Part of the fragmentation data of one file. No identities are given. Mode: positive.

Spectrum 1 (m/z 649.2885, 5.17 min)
176.0089	322
191.9778	167
204.0004	376
219.0103	186
219.9728	309
223.9437	241
236.9755	226
240.9877	999
256.9601	308
264.9703	197
273.9628	294
282.0143	192
301.9579	969
319.0018	340

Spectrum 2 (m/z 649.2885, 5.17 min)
235.1076	999
319.1287	710

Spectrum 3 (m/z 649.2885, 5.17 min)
235.1081	999
319.1275	747

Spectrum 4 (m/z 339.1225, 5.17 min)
339.1231	999

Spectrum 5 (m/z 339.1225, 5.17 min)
135.0441	999

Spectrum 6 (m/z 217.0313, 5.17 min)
208.0392	999
217.0313	335

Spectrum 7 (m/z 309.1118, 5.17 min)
176.0084	316
191.9772	157
203.9998	351
219.0096	183
219.9721	312
223.9430	228
236.9747	227
240.9870	999
247.0044	133
256.9593	320
264.9695	186
273.9620	281
282.0135	185
301.9569	952

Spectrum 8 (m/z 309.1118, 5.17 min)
92.0270	799
101.0032	968
170.9553	999
188.9656	983
230.9593	989

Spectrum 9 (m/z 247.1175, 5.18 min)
245.1168	54
247.1175	999

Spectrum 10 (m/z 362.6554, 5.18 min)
79.0217	999
92.0277	375

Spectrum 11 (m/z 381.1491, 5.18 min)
381.1491	999

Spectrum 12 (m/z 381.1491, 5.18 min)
79.0216	999
85.0649	237
342.1402	253

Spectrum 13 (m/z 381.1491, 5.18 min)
79.0219	999
342.1423	517

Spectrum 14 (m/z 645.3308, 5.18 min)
57.0706	323
85.0655	674
247.1180	999

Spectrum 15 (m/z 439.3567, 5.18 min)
439.3565	999

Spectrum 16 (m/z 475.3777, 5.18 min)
457.3675	369
458.3700	119
475.3777	999

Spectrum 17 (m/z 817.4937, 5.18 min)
92.0297	765
143.1066	999

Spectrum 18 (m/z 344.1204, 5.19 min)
344.1204	999

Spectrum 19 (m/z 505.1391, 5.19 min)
353.0917	999
505.1364	420

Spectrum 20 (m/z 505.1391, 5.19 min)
92.0291	999
353.0925	912
505.1380	597

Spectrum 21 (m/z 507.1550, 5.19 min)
507.1548	999

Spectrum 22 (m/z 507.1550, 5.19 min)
355.1068	999
507.1543	453

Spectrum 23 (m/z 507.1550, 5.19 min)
56.3502	23
92.0287	50
355.1069	999
507.1546	487

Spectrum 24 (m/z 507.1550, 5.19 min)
355.1075	999
355.1515	51
507.1558	450

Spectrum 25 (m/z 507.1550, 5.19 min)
355.1070	999
507.1544	527

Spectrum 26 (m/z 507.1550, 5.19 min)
92.0252	161
355.1062	999
507.1537	552

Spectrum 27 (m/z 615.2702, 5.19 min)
489.1966	706
490.2000	177
615.2709	999

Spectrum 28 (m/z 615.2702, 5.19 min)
92.0284	693
299.1750	999
615.2637	811

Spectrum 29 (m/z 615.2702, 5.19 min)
299.1744	628
615.2675	999

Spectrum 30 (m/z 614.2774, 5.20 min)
614.2784	999

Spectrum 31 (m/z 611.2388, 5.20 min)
275.5476	77
315.0863	999
316.0895	184
611.2396	378

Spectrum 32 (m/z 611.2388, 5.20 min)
92.0283	550
108.0809	632
152.1068	742
611.2379	999

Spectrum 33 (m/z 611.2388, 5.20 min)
92.0291	413
108.0808	692
152.1073	697
611.2397	999

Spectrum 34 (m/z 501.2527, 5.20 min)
501.2527	999

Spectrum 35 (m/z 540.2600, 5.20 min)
540.2600	999

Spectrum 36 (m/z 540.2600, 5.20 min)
92.0246	595
92.0308	806
321.0494	999

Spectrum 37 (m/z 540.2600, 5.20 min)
279.0392	743
501.2518	999

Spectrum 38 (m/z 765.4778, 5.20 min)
765.4777	999

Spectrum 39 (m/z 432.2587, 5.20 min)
266.1003	999
267.1014	394
432.2587	825

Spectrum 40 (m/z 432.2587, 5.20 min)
235.1689	999

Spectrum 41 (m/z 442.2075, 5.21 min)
293.1753	259
328.2122	394
329.2153	83
349.0889	297
350.0886	54
442.2075	999

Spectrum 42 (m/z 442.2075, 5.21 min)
357.1322	390
401.1583	494
442.2071	999

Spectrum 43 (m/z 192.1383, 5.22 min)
192.1383	999

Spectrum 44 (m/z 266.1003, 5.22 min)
266.1003	999

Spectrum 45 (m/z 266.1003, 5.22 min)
62.0191	999
79.0218	511
92.0267	683
165.0074	546
224.9449	606

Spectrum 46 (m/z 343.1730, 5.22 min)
92.0286	822
343.1727	999

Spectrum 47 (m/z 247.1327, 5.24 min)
247.1328	999

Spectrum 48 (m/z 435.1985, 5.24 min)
323.1279	999
324.1313	188
430.2435	756
435.1985	535

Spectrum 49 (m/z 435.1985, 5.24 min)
92.0274	999
435.1993	714

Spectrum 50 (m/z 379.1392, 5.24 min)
379.1400	999

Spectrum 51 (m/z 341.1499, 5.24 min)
340.1468	330
341.1508	999

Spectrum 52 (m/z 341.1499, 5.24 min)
92.0287	619
129.0571	757
133.0521	763
157.0523	999
341.1496	962

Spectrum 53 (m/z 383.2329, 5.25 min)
383.2330	999

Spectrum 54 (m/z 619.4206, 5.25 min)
92.0239	433
92.0303	999

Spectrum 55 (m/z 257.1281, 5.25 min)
251.1639	269
257.1283	999

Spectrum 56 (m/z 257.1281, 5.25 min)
61.0113	79
79.0217	86
90.9482	45
134.9561	600
150.9512	671
152.9667	548
168.9615	345
175.9829	39
178.9459	519
196.9565	999
219.9722	83
229.1341	53
242.1049	53
257.1288	119

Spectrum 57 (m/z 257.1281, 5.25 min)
61.0113	51
79.0217	75
90.9479	44
134.9560	563
150.9511	688
152.9668	539
168.9617	339
178.9461	581
196.9565	999
219.9730	58
257.1291	69

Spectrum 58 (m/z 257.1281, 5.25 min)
61.0112	57
79.0216	71
89.9404	35
90.9480	48
92.0293	43
134.9561	544
150.9511	582
152.9668	444
168.9617	328
178.9459	491
196.9565	999
219.9729	49
242.1047	35
257.1290	85

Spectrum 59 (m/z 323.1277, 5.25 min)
265.0926	366
298.0710	434
323.1279	999

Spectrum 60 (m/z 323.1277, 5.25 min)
184.9767	790
291.1013	999
323.1251	884

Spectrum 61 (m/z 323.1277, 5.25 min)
92.0305	503
184.9774	999
244.9798	517
291.1015	785

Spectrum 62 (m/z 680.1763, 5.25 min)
265.0926	366
323.1279	999
324.1313	188
430.2435	756
435.1985	535
680.1763	529

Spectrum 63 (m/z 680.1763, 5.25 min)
565.1115	999

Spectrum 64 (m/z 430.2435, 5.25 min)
233.1521	985
298.0710	434
323.1279	999
324.1313	188
430.2435	756

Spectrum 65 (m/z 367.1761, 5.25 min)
237.1853	78
261.0993	18
262.1074	223
263.1073	22
275.2007	509
276.2039	89
281.0788	111
293.2112	807
294.2145	162
363.1789	18
367.1761	999

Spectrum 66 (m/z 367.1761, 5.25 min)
79.0215	999
275.1646	504
328.0897	677
367.1791	666

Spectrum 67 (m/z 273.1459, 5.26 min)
273.1459	999

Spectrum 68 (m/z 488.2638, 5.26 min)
488.2643	999

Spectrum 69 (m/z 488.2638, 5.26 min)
386.1956	527
488.2644	999

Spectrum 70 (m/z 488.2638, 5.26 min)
326.1747	331
386.1968	659
488.2630	999

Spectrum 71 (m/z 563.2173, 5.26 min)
563.2167	999

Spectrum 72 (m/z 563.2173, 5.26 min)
92.0262	159
411.1703	999
563.2174	870

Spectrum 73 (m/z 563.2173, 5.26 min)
411.1693	999
563.2164	844

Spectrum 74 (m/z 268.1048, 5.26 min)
267.1016	999
268.1048	210

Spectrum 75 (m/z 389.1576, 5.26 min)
389.1576	999

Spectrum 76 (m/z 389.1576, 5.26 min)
79.0216	95
92.0286	53
389.1567	999

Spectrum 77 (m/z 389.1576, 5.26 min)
79.0217	131
92.0283	68
275.1644	125
389.1573	999

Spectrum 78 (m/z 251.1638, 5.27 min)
251.1638	999

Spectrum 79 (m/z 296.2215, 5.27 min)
195.9592	578
236.9838	999
296.2224	648

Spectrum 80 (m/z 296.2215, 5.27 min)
92.0287	849
236.9840	999
296.2253	934

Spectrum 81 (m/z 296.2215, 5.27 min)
92.0275	857
236.9842	999
296.2220	826

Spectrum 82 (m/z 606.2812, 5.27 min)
92.0262	999
567.7755	669

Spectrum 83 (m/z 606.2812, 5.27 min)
567.2726	999

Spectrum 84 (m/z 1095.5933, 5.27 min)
606.2825	857
607.2849	370
1095.5956	999

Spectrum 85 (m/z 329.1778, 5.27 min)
79.0215	999
92.0259	193
98.9842	318

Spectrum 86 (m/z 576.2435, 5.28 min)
337.1909	999
338.1943	255
339.1980	22
471.1703	85
518.7431	77
537.2362	220
538.2374	33
557.7501	119
558.7536	35
576.2435	299

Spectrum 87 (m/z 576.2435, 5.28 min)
85.0288	370
92.0289	999
279.0392	707
434.2131	727

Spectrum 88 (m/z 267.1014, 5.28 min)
267.1013	999

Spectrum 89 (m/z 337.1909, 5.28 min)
337.1909	999

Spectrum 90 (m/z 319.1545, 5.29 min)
315.1595	54
319.1554	999

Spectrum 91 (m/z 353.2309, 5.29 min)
92.0259	81
353.2295	999
